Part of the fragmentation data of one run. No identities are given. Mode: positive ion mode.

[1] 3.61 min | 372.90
- >20%: 129.05,195.90,244.94,276.15,284.90,311.88,324.62,337.06,338.88,354.89,356.89,357.88,373.18
- 5-20%: 124.07,152.95,248.94,289.40,312.85,318.85,320.89,325.12,327.43,328.08,339.88,341.90,345.89,351.40,360.93

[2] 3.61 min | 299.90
- >20%: 117.41,155.07,170.51,183.97,194.92,206.88,214.91,216.18,230.93,231.44,234.92,243.40,245.89,258.93,263.08,263.92,265.62,266.89,266.94,267.91,269.93,272.92,272.95,274.91,276.92,279.90,291.40,295.94

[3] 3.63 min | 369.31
- >20%: 213.16,230.56,236.91,252.91,266.55,267.97,268.40,268.89,269.93,270.86,280.92,289.91,290.89,295.89,300.86,310.92,318.86,321.37,327.04,329.88,332.40,334.36,336.88,338.88,351.18,354.88,357.11,369.32

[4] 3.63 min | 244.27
- >20%: 112.48,148.12,161.52,180.13,186.95,188.90,194.91,200.64,201.14,203.92,204.41,209.66,210.02,212.96,214.96,215.15,219.97,221.92,222.42,226.00,230.93,235.94,236.51,236.87,244.26
- 5-20%: 134.95,205.92,239.94

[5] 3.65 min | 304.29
- >20%: 256.26,304.29
- 5-20%: 194.44,214.95,216.38,236.39,239.94,241.03,245.86,247.90,257.28,261.99,268.90,269.93,270.88,270.91,273.58,274.93,281.94,285.89,287.26,288.57,290.89,292.91,293.11,298.40,299.90,300.92

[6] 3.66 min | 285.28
- >20%: 244.93,246.91,251.92,253.94,269.92,270.92,273.92,279.44
- 5-20%: 185.13,193.20,201.13,201.94,208.95,212.92,217.94,223.09,233.90,245.94,247.11,252.20,261.41,262.95,267.01,267.95,268.27,271.41,272.42,278.43

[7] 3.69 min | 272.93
- >20%: 154.07,158.93,198.93,210.95,216.94,230.93,234.95,252.96,257.97,263.12
- 5-20%: 117.98,140.92,158.96,194.96,214.92,228.12,232.94,233.93,240.08,240.95,242.89,249.93,260.95,261.43,263.42,264.97,272.95,273.14

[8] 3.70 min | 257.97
- >20%: 198.92,216.94,234.95
- 5-20%: 116.03,145.54,164.93,169.06,182.95,194.92,198.83,204.91,211.03,211.93,212.46,219.03,221.96,229.12,232.92,232.96,233.94,236.94,238.44,243.92,250.94,252.95,253.03,254.97,257.96

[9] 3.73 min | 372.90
- >20%: 180.95,214.92,245.84,248.15,279.39,297.09,301.40,308.91,318.86,319.90,327.19,328.88,329.22,329.61,329.89,330.89,334.91,336.87,336.90,343.07,348.81,348.92,350.39,351.96,354.89,355.93,366.85,372.90

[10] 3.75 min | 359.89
- >20%: 116.45,142.01,176.60,237.89,260.91,263.88,264.12,268.92,273.10,278.87,280.93,283.89,287.86,290.89,293.48,297.89,299.91,300.41,300.54,302.89,320.88,321.40,328.90,329.37,329.89,331.88,340.89,358.23

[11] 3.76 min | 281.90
- >20%: 195.61,200.95,206.90,261.41,263.62,267.92,269.92
- 5-20%: 101.95,120.93,134.94,138.01,167.95,194.96,199.94,202.03,214.92,215.88,218.09,220.86,221.09,223.88,239.94,241.91,243.23,260.91,261.04,270.42,272.92

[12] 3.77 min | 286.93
- >20%: 174.69,184.35,205.41,207.88,222.92,241.93,244.93,244.96,246.95,247.89,252.96,253.41,259.92,261.92,262.94,263.14,263.93,264.41,264.91,268.92,269.93,270.92,275.10,284.33,285.11,285.29,286.93,287.27

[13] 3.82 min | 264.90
- >20%: 180.95,198.93,206.89,212.92,221.94,224.43,225.42,232.50,232.58,232.63,232.97,234.96,239.91,240.44,240.90,241.04,242.10,244.94,248.94,249.44,249.95,252.91,252.98,253.01,256.96,261.93,262.10,263.13

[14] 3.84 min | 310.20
- >20%: 144.11,147.08,150.71,175.94,213.42,234.10,243.93,248.89,252.93,258.90,264.38,268.92,270.42,273.43,276.27,276.91,282.56,283.56,283.95,284.90,286.93,290.24,290.90,294.92,298.95,299.14,300.91,310.20

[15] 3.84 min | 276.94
- >20%: 178.34,190.11,198.93,200.93,206.32,213.93,216.94,217.95,230.92,233.99,234.95,235.96,236.94,239.96,240.00,252.97,260.93
- 5-20%: 126.81,164.95,174.10,184.21,199.93,216.06,237.88,237.96,239.42,243.22,257.26

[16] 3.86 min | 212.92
- >20%: 95.09,106.97,124.97,133.98,137.94,142.99,156.07,157.96,163.96,165.06,165.42,166.95,169.02,171.96,172.61,173.93,175.94,187.96,188.96,189.47,191.89,191.94,193.95,194.45,194.96,202.11,202.93,212.92

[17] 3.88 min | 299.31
- >20%: 187.14,268.26,299.31
- 5-20%: 158.93,185.93,212.09,214.92,220.07,220.18,225.11,230.94,232.95,233.94,248.94,249.66,251.91,260.58,265.91,267.25,270.42,274.95,275.91,282.27,287.92,290.90,291.41,297.18,299.18

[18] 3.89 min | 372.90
- >20%: 180.95,191.03,227.06,240.88,263.89,272.89,294.89,306.86,308.07,308.96,318.86,322.40,326.87,330.39,337.88,340.62,340.87,345.88,346.15,349.88,351.91,354.89,355.27,355.88,356.28,356.88,370.89,372.90

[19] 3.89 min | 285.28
- >20%: 163.05,195.18,212.92,215.08,216.95,219.45,221.93,224.89,233.11,235.95,241.91,244.94,245.93,251.12,251.92,252.44,252.93,260.91,261.94,265.42,269.42,269.92,270.41,270.92,271.43,272.42,278.11,281.08

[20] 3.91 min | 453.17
- >20%: 453.17
- 5-20%: 193.94,205.87,377.65,389.06,391.94,393.51,393.83,397.83,414.85,415.85,432.86,435.89
- <5%: 228.97,293.41,293.74,315.83,330.38,341.24,390.87,406.87,407.86,410.82,416.85,417.03,427.23,446.85,451.24

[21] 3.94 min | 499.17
- >20%: 499.17
- 5-20%: 98.66,98.97,124.99,220.73,231.02,253.96,260.08,271.12,277.08,306.08,329.89,338.90,342.86,351.11,385.81,396.03,397.10,402.03,410.33,418.48,439.20,453.16,459.97,460.43,463.30,464.83,497.25

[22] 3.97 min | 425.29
- >20%: 204.93,215.09,216.10,301.12,305.90,309.41,321.11,330.89,331.21,334.86,354.76,361.54,366.86,381.35,382.54,388.35,392.86,393.83,394.85,396.85,425.29
- 5-20%: 133.10,358.24,362.88,365.87,366.91,399.18,402.90

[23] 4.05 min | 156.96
- >20%: 106.99,107.96,115.97,116.97,124.98,125.00,133.98,134.48,134.95,135.54,135.97,136.48,138.96,142.98,143.49,145.49,150.37,152.95,154.97,156.96
- 5-20%: 134.43,136.68,145.95,146.02,148.23,149.96

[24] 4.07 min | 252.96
- >20%: 198.93,216.94,234.95,236.95,252.96
- 5-20%: 99.08,103.68,158.71,158.93,160.89,203.93,208.95,218.94,221.93,223.42,228.90,229.10,229.92,230.11,230.93,231.06,232.93,234.91,235.95,237.94,240.13,242.43,249.95

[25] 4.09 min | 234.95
- >20%: 184.95,200.95,214.91,216.94,234.95
- 5-20%: 127.25,152.97,158.73,167.07,167.91,168.43,168.93,181.45,182.94,185.12,186.94,191.94,193.95,201.92,202.94,205.47,212.98,214.11,216.45,217.95,223.93,227.96,232.94

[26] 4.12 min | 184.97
- >20%: 97.96,98.96,101.95,105.49,115.97,116.97,119.96,120.82,124.97,125.56,133.98,134.48,135.48,136.48,138.97,141.96,142.99,143.49,143.97,146.95,160.00,160.43,163.99,166.96,168.93,169.05,172.45,174.98

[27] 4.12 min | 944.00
- >20%: 240.52,481.25,618.09,729.35,829.65,831.02,843.64,878.62,943.99
- 5-20%: 512.68,592.14,600.31,672.31,676.22,678.72,780.64,792.43,844.70,852.11,888.94
- <5%: 324.69,490.48

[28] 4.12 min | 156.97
- >20%: 97.01,97.96,106.96,106.99,109.10,116.98,124.98,125.48,125.97,133.98,134.95,135.98,138.96,142.98
- 5-20%: 113.69,113.96,117.98,125.00,128.09,137.10,138.33,144.00,149.98,154.91
- <5%: 128.01

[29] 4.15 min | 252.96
- >20%: 198.93,216.94,232.93,234.95,236.95,252.96
- 5-20%: 115.78,134.80,157.34,185.93,193.12,195.07,208.43,212.92,212.97,213.93,214.92,219.13,221.92,222.62,222.93,230.93,231.43,233.44,234.98,239.95,241.65,251.12

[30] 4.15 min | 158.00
- >20%: 97.47,98.98,102.70,106.99,115.97,116.93,116.98,124.97,125.00,125.47,125.95,125.97,133.58,133.98,134.94,134.98,135.47,142.95,142.98,143.48,144.49,158.01,158.18
- 5-20%: 145.39,151.98

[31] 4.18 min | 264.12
- >20%: 155.08,163.55,168.58,176.44,183.05,185.90,188.59,196.09,198.38,201.51,202.92,207.63,218.94,221.93,222.93,223.45,227.93,231.42,235.62,236.63,237.93,242.93,244.93,245.42,245.94,246.64,249.97,255.12

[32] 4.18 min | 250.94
- >20%: 216.94,224.43,234.95,235.95
- 5-20%: 100.94,105.00,136.04,168.93,176.56,178.09,180.61,189.07,191.95,192.55,198.93,200.94,201.62,203.89,206.94,207.91,208.97,212.92,214.92,219.29,224.92,232.93,235.02,248.07

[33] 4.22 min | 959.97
- >20%: 287.16,808.50,845.73,860.17,900.57,959.97
- 5-20%: 309.07,403.25,580.95,644.78,685.16,704.23,711.68,736.65,770.19,783.61,804.72,821.61,837.09,842.66,858.63,861.12,889.55,894.60,900.06,911.12,936.40,946.61

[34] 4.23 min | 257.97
- >20%: 140.91,159.05,159.58,164.93,166.19,174.71,187.54,191.94,194.93,198.92,199.02,205.93,210.91,213.95,214.92,216.91,216.94,217.92,225.13,227.44,227.63,231.99,232.93,234.95,238.64,245.64,248.94,254.16

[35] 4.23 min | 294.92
- >20%: 131.93,140.92,143.40,155.00,164.59,186.93,225.90,227.88,232.94,239.94,242.91,244.91,250.44,259.41,259.92,260.91,261.24,264.42,266.96,269.71,269.93,270.93,270.96,275.91,276.90,278.90,282.93,287.63

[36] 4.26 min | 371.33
- >20%: 115.09,128.31,134.10,214.98,224.89,249.12,275.09,281.92,297.90,298.40,298.89,316.87,320.88,325.11,328.03,331.22,333.87,334.55,336.88,337.87,339.38,341.26,341.89,342.54,348.94,351.30,354.89,371.33

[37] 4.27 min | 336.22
- >20%: 140.17,150.10,191.65,223.93,233.85,237.15,240.92,244.86,254.88,257.91,260.91,266.96,276.91,286.91,287.39,294.92,295.19,295.93,298.91,299.92,303.91,311.88,317.93,320.89,320.93,326.92,334.22,336.21

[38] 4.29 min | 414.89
- >20%: 119.08,135.08,142.97,188.90,272.54,303.83,310.83,330.88,336.88,338.91,340.81,351.54,361.38,365.86,368.89,370.21,370.89,371.01,371.88,375.87,381.85,386.89,392.02,394.88,400.18,405.84,413.22,413.26

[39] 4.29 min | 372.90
- >20%: 115.09,158.46,179.11,184.12,193.13,255.38,286.88,290.89,292.91,308.13,310.89,315.40,318.98,324.92,327.96,334.87,336.87,337.88,347.35,354.88,355.27,355.89,356.88,359.86,361.09,361.86,362.38,371.33

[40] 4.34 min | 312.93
- >20%: 142.94,152.53,156.14,170.93,171.40,176.18,209.06,212.10,213.36,218.13,232.92,233.90,246.87,252.41,253.93,258.60,258.90,260.91,270.89,274.88,276.90,290.90,294.92,295.98,299.90,308.94,311.13,312.93

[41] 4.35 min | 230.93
- >20%: 99.97,143.17,150.91,150.96,164.93,165.99,174.99,177.63,178.45,186.63,186.94,194.45,196.93,197.62,199.47,200.95,205.94,206.25,210.93,211.95,212.91,214.91,215.95,223.94,226.93,229.15,230.93,230.97

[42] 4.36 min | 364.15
- >20%: 186.09,186.14,232.86,264.91,282.91,290.90,293.39,294.14,294.89,300.88,305.11,308.92,314.56,315.55,319.88,320.89,321.21,321.39,323.12,323.22,326.91,330.92,339.90,341.14,341.40,341.87,345.90,360.23

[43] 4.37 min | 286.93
- >20%: 104.39,148.99,152.07,161.56,178.95,198.19,198.93,199.93,207.88,224.89,225.01,226.93,228.93,230.93,232.86,234.95,235.95,242.91,244.56,244.94,246.94,247.89,248.93,252.42,262.95,267.08,270.91,286.93

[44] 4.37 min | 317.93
- >20%: 108.94,147.09,162.94,180.95,205.87,211.93,215.42,228.90,235.70,241.94,242.41,248.88,249.90,264.40,268.90,269.33,272.43,278.98,285.55,290.39,290.45,294.57,298.89,299.93,313.93,314.92,316.32,318.33

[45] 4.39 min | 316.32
- >20%: 106.09,152.95,161.96,190.39,191.19,233.55,249.91,250.92,251.91,262.65,264.43,267.91,268.42,269.51,273.58,274.44,274.92,278.91,288.62,291.57,295.93,298.88,300.40,307.55,313.93,314.32,316.15,316.33

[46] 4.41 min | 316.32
- >20%: 104.29,141.32,148.92,166.09,182.94,216.89,224.92,231.93,232.39,234.89,248.94,250.94,253.41,257.06,258.91,265.29,270.42,273.91,275.47,276.91,277.24,277.91,283.42,286.79,286.91,289.87,316.20,316.32

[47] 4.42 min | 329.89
- >20%: 212.96,224.90,227.88,230.89,233.94,237.91,242.90,284.63,286.09,286.92,291.90,294.91,298.69,299.90,299.99,300.92,308.91,311.21,311.88,321.17,327.06,327.66
- 5-20%: 222.87,239.23,243.41,245.88,247.90,254.91

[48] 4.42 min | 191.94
- >20%: 116.95,121.11,121.49,123.97,131.09,134.94,136.93,146.98,150.01,152.95,154.96,165.06,168.93,170.96,172.80,172.97,173.17,173.37,173.39,173.42,174.98,177.96,179.49,188.61,190.12
- 5-20%: 115.53,148.55

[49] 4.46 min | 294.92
- >20%: 122.21,152.95,158.93,176.94,198.93,205.88,207.02,212.94,223.12,230.93,231.90,232.18,234.91,235.95,241.89,244.91,250.94,251.91,254.39,254.89,257.95,258.91,260.92,262.91,267.91,273.96,280.43,295.23

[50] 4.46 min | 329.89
- >20%: 118.48,213.97,215.90,232.94,241.10,250.01,252.89,258.94,266.93,269.93,271.92,272.89,276.35,281.89,282.91,284.93,289.88,290.89,290.92,295.91,298.89,302.90,304.00,304.93,308.93,309.91,316.24,328.34

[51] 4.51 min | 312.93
- >20%: 215.79,235.90,252.91,258.91,261.42,263.57,269.92,272.92,276.91,277.91,278.91,278.94,282.39,290.89,292.42,294.92,295.92,296.92,300.92,304.41,306.90,312.93
- 5-20%: 186.92,192.91,241.95,254.90,286.88,299.90

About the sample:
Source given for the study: Montastraea annularis
Instrument: maXis
Sample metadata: method: maXis
Project: M annularis microbial community isolates
